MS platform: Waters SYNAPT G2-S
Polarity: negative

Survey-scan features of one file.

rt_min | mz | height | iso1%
4.11 | 185.118 | 2.5e3 | -
4.11 | 260.989 | 9.4e2 | -
4.11 | 425.179 | 6.7e2 | -
4.11 | 605.109 | 6.2e2 | -
4.11 | 123.118 | 5.8e2 | -
4.11 | 323.075 | 5.6e2 | -
4.11 | 287.021 | 4.2e2 | -
4.11 | 581.017 | 3.4e2 | -
4.13 | 311.112 | 3.3e3 | 18
4.13 | 401.180 | 1.6e3 | -
4.13 | 347.133 | 1.1e3 | -
4.13 | 551.267 | 7.6e2 | -
4.13 | 507.146 | 6.0e2 | -
4.13 | 415.194 | 4.8e2 | -
4.13 | 241.108 | 3.4e2 | -
4.13 | 515.066 | 3.3e2 | -
4.13 | 421.150 | 3.1e2 | -
4.15 | 399.164 | 9.5e2 | -
4.15 | 411.075 | 7.6e2 | -
4.15 | 477.100 | 7.0e2 | -
4.15 | 332.079 | 5.2e2 | -
4.16 | 184.097 | 1.9e3 | -
4.16 | 418.206 | 1.8e3 | 27
4.16 | 196.098 | 1.3e3 | -
4.16 | 383.168 | 8.9e2 | -
4.16 | 193.035 | 7.6e2 | -
4.16 | 228.123 | 7.0e2 | -
4.16 | 186.113 | 6.7e2 | -
4.16 | 392.078 | 4.1e2 | -
4.16 | 516.168 | 4.0e2 | -
4.18 | 305.123 | 1.2e3 | -
4.18 | 297.097 | 1.1e3 | -
4.18 | 375.163 | 9.5e2 | -
4.18 | 475.083 | 7.0e2 | -
4.18 | 491.079 | 6.4e2 | -
4.18 | 429.211 | 6.2e2 | -
4.18 | 267.123 | 5.0e2 | -
4.18 | 295.131 | 3.6e2 | -
4.18 | 479.080 | 3.1e2 | -
4.20 | 266.103 | 2.6e3 | -
4.20 | 199.097 | 9.1e2 | -
4.20 | 239.128 | 7.4e2 | -
4.20 | 463.121 | 4.8e2 | -
4.20 | 429.173 | 4.1e2 | -
4.22 | 263.128 | 2.7e3 | -
4.22 | 587.102 | 2.4e3 | 25
4.22 | 353.031 | 1.6e3 | -
4.22 | 405.211 | 9.6e2 | -
4.22 | 289.128 | 9.0e2 | -
4.22 | 139.076 | 8.5e2 | -
4.22 | 345.153 | 7.6e2 | -
4.22 | 201.112 | 6.3e2 | -
4.22 | 281.102 | 6.2e2 | -
4.22 | 268.118 | 5.8e2 | -
4.22 | 507.111 | 5.7e2 | -
4.22 | 609.084 | 4.3e2 | -
4.22 | 252.943 | 4.2e2 | -
4.22 | 201.129 | 3.9e2 | -
4.22 | 313.163 | 3.3e2 | -
4.22 | 456.805 | 3.1e2 | -
4.24 | 214.108 | 5.6e3 | 10
4.24 | 334.056 | 2.7e3 | -
4.24 | 377.179 | 1.2e3 | -
4.24 | 193.973 | 3.6e2 | -
4.24 | 325.089 | 3.2e2 | -
4.26 | 361.185 | 5.6e3 | 19
4.26 | 137.024 | 1.3e3 | -
4.26 | 251.128 | 1.2e3 | -
4.26 | 173.082 | 8.2e2 | -
4.26 | 405.173 | 6.9e2 | 29
4.26 | 481.135 | 3.5e2 | -
4.26 | 397.147 | 3.2e2 | -
4.28 | 371.169 | 9.6e2 | -
4.28 | 243.124 | 8.5e2 | -
4.28 | 487.109 | 7.0e2 | -
4.28 | 450.789 | 4.0e2 | -
4.30 | 389.143 | 5.6e3 | 21
4.30 | 194.082 | 2.6e3 | -
4.30 | 184.098 | 1.4e3 | 10
4.30 | 278.102 | 9.9e2 | -
4.30 | 428.190 | 6.8e2 | 37
4.30 | 509.090 | 6.6e2 | -
4.30 | 411.124 | 5.8e2 | -
4.30 | 243.122 | 4.9e2 | -
4.30 | 391.196 | 4.9e2 | -
4.30 | 213.113 | 4.4e2 | -
4.30 | 314.032 | 4.0e2 | -
4.30 | 399.126 | 3.7e2 | -
4.30 | 342.180 | 3.4e2 | -
4.31 | 615.061 | 2.8e3 | 30
4.31 | 347.169 | 1.2e3 | -
4.31 | 359.168 | 1.1e3 | -
4.31 | 268.155 | 1.0e3 | -
4.31 | 311.054 | 1.0e3 | -
4.31 | 254.102 | 3.1e2 | -
4.33 | 771.372 | 5.7e3 | -
4.33 | 171.102 | 4.0e3 | -
4.33 | 483.151 | 3.1e3 | 15
4.33 | 361.148 | 2.9e3 | 22
4.33 | 453.171 | 2.2e3 | 17
